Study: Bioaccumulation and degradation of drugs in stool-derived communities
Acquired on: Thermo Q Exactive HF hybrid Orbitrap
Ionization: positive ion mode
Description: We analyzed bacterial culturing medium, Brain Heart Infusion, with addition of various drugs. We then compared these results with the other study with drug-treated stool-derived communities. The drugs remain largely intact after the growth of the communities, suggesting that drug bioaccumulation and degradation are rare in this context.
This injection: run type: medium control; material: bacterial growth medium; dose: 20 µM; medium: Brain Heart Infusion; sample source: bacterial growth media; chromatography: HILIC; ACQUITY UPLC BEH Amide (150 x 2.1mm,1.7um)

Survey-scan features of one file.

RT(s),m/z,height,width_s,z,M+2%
142,370.174,1.0e6,4,-,-
142,562.290,9.3e5,2,-,-
142,397.185,8.6e5,2,-,-
142,669.301,7.9e5,2,-,-
142,425.276,6.0e5,2,-,-
142,379.208,6.0e5,2,-,-
142,585.252,5.9e5,2,-,-
142,141.001,5.4e5,2,-,-
142,132.076,4.4e6,4,-,-
142,144.102,3.9e6,2,-,-
142,182.081,3.3e6,2,-,-
142,212.139,2.3e6,2,-,-
142,461.261,2.3e6,3,-,-
142,368.122,1.8e6,3,-,-
142,270.156,1.7e6,2,-,-
142,160.097,1.6e6,2,-,-
142,356.158,1.4e6,2,-,-
142,213.124,7.1e5,2,-,-
142,222.197,5.8e5,2,-,-
142,80.050,5.8e5,2,-,-
143,132.112,3.9e6,2,-,-
143,360.132,3.6e6,1,-,-
143,320.164,3.0e6,2,-,-
143,86.112,2.7e6,2,-,-
143,318.202,2.3e6,3,-,-
143,839.450,1.8e6,2,-,-
143,86.083,1.6e6,2,-,-
143,358.120,1.4e6,2,-,-
143,258.124,1.2e6,1,-,-
143,242.114,1.1e6,1,-,-
143,479.298,1.1e6,2,-,-
143,391.197,9.2e5,2,-,-
143,329.182,4.3e6,2,-,-
143,313.127,4.2e6,2,-,-
143,275.171,3.7e6,2,-,-
143,326.208,3.3e6,4,-,-
143,617.329,2.4e6,2,-,-
143,130.087,1.5e6,4,-,-
143,614.306,1.3e6,2,-,-
143,547.297,1.2e6,3,-,-
143,199.108,7.4e5,2,-,-
143,553.298,4.0e6,2,1,-
143,104.071,2.1e6,3,-,-
143,286.140,1.1e6,4,-,-
144,117.728,4.3e6,2,-,-
144,249.127,4.0e6,3,-,-
144,118.449,2.1e6,2,-,-
144,462.304,4.7e6,2,-,-
144,257.148,3.3e6,2,-,-
144,443.286,3.2e6,2,-,-
144,140.068,2.4e6,3,-,-
144,236.162,1.8e6,2,-,-
144,821.439,1.8e6,3,-,-
144,187.108,1.3e6,3,-,-
145,405.271,2.4e6,2,-,-
145,371.193,1.2e6,4,-,-
145,62.061,4.4e6,2,-,-
145,635.340,4.2e6,3,1,-
145,326.148,4.2e6,2,-,-
145,600.246,3.1e6,2,-,-
145,70.066,2.4e6,3,-,-
145,300.192,2.2e6,4,-,-
145,527.319,1.4e6,2,-,-
145,614.307,1.4e6,2,-,-
146,805.392,2.8e6,2,-,-
146,673.295,2.0e6,4,-,-
146,243.109,1.6e6,4,-,-
146,284.197,1.3e6,2,-,-
146,64.038,1.2e6,2,-,-
146,371.229,9.1e5,2,-,-
146,146.081,2.0e6,2,-,-
146,87.027,1.8e6,2,-,-
146,224.140,1.8e6,2,-,-
146,510.329,1.6e6,2,-,-
146,876.401,1.3e6,2,-,-
146,383.229,1.3e6,2,-,-
146,389.240,1.2e6,2,-,-
146,157.102,1.2e6,2,-,-
146,610.356,1.2e6,2,-,-
146,145.097,1.2e6,1,-,-
146,486.293,9.9e5,2,-,-
146,366.203,9.1e5,2,-,-
146,148.043,8.2e5,2,-,-
146,166.053,7.2e5,2,-,-
147,102.055,4.7e6,2,-,-
147,747.339,3.1e6,2,1,-
147,151.058,3.0e6,2,-,-
147,276.135,2.9e6,2,-,-
147,553.335,2.3e6,3,-,-
147,242.114,2.0e6,2,-,-
147,417.214,2.0e6,3,1,-
147,518.265,1.9e6,2,-,-
147,254.161,1.6e6,2,-,-
147,141.082,1.6e6,2,-,-
147,100.076,1.4e6,3,-,-
147,554.333,1.4e6,2,-,-
147,450.245,1.3e6,2,-,-
147,61.011,1.2e6,2,-,-
147,357.177,1.2e6,4,-,-
147,345.213,1.1e6,4,-,-
147,814.455,1.1e6,2,-,-
147,736.430,9.4e5,2,-,-
147,151.055,9.1e5,2,-,-
147,674.353,6.7e5,4,-,-
147,376.187,5.6e5,3,-,-
147,408.225,4.8e5,2,-,-
147,330.214,4.6e5,3,-,-
147,370.174,4.5e5,2,-,-
147,314.218,4.3e5,2,-,-
147,103.055,3.6e5,3,-,-
147,205.097,3.5e5,2,-,-
147,195.161,3.4e6,2,1,-
147,796.364,2.4e6,2,-,-
147,221.092,2.0e6,2,-,-
147,306.147,1.5e6,2,-,-
147,401.288,1.1e6,2,-,-
147,429.271,1.1e6,4,-,-
147,241.155,8.0e5,2,-,-
147,88.113,7.5e5,5,-,-
147,200.165,6.4e5,5,-,-
147,235.119,6.2e5,3,-,-
147,238.155,6.1e5,2,-,-
147,364.189,5.7e5,2,-,-
147,456.282,5.3e5,2,-,-
147,368.230,5.3e5,2,-,-
147,74.061,5.2e5,4,-,-
147,403.256,4.5e5,3,-,-
147,125.071,4.4e5,5,-,-
147,442.266,4.0e5,3,-,-
147,316.198,3.6e5,2,-,-
147,624.372,3.4e5,2,-,-
147,79.022,3.7e6,3,-,-
147,126.103,1.4e6,2,-,-
147,155.082,1.3e6,2,-,-
147,359.229,8.3e5,3,-,-
147,382.245,7.4e5,2,-,-
147,217.118,7.3e5,2,-,-
147,300.203,6.6e5,2,-,-
147,231.170,6.1e5,4,-,-
147,444.282,6.0e5,2,-,-
147,114.066,6.0e5,3,-,-
147,329.128,4.5e5,2,-,-
147,185.092,4.5e5,2,-,-
147,423.260,3.5e5,2,-,-
148,72.488,2.6e6,2,-,-
148,274.176,1.8e6,2,-,-
148,72.490,1.4e6,2,-,-
148,157.097,1.3e6,2,-,-
148,163.098,1.1e6,2,-,-
148,84.081,1.1e6,3,-,-
148,72.600,7.9e5,2,-,-
148,201.124,6.7e5,3,-,-
148,350.173,5.5e5,2,-,-
148,84.266,4.6e5,2,-,-
148,377.191,3.9e5,2,-,-
148,189.087,3.3e5,2,-,-
148,524.308,3.2e5,6,-,-
148,378.203,4.2e6,2,1,-
148,286.176,3.6e6,2,1,-
148,472.277,2.5e6,2,1,-
148,330.203,2.5e6,2,1,-
148,86.060,2.0e6,3,-,-
148,449.240,1.9e6,2,-,-
148,270.156,1.7e6,3,-,-
148,357.213,1.4e6,3,-,-
148,470.298,1.1e6,4,-,-
148,289.140,1.1e6,2,-,-
148,698.409,1.1e6,3,-,-
148,365.192,1.0e6,2,-,-
148,103.087,9.7e5,3,-,-
148,352.187,8.3e5,4,-,-
148,163.102,8.2e5,2,-,-
148,326.705,7.9e5,2,-,-
148,218.102,7.5e5,3,-,-
148,302.208,7.4e5,2,-,-
148,263.172,6.9e5,2,-,-
148,525.304,6.4e5,2,-,-
148,198.124,6.1e5,2,-,-
148,447.227,6.0e5,3,-,-
148,254.114,5.4e5,3,-,-
148,130.050,5.2e5,2,-,-
148,385.208,4.9e5,2,-,-
148,397.245,4.9e5,2,-,-
148,244.130,4.9e5,3,-,-
148,229.118,4.8e5,2,-,-
148,176.092,4.8e5,2,-,-
148,295.177,4.3e5,2,-,-
148,121.084,4.1e5,3,-,-
148,288.679,3.2e5,2,-,-
149,330.060,4.7e6,2,-,-
149,411.260,4.2e6,3,1,-
149,659.340,3.3e6,2,1,10
149,130.086,2.7e6,2,-,-
149,181.097,2.4e6,2,-,-
149,546.293,1.8e6,2,1,-
149,373.245,1.5e6,4,-,-
149,187.108,1.3e6,3,-,-
149,245.150,1.3e6,3,-,-
149,245.125,1.2e6,2,-,-
149,367.150,1.2e6,2,-,-
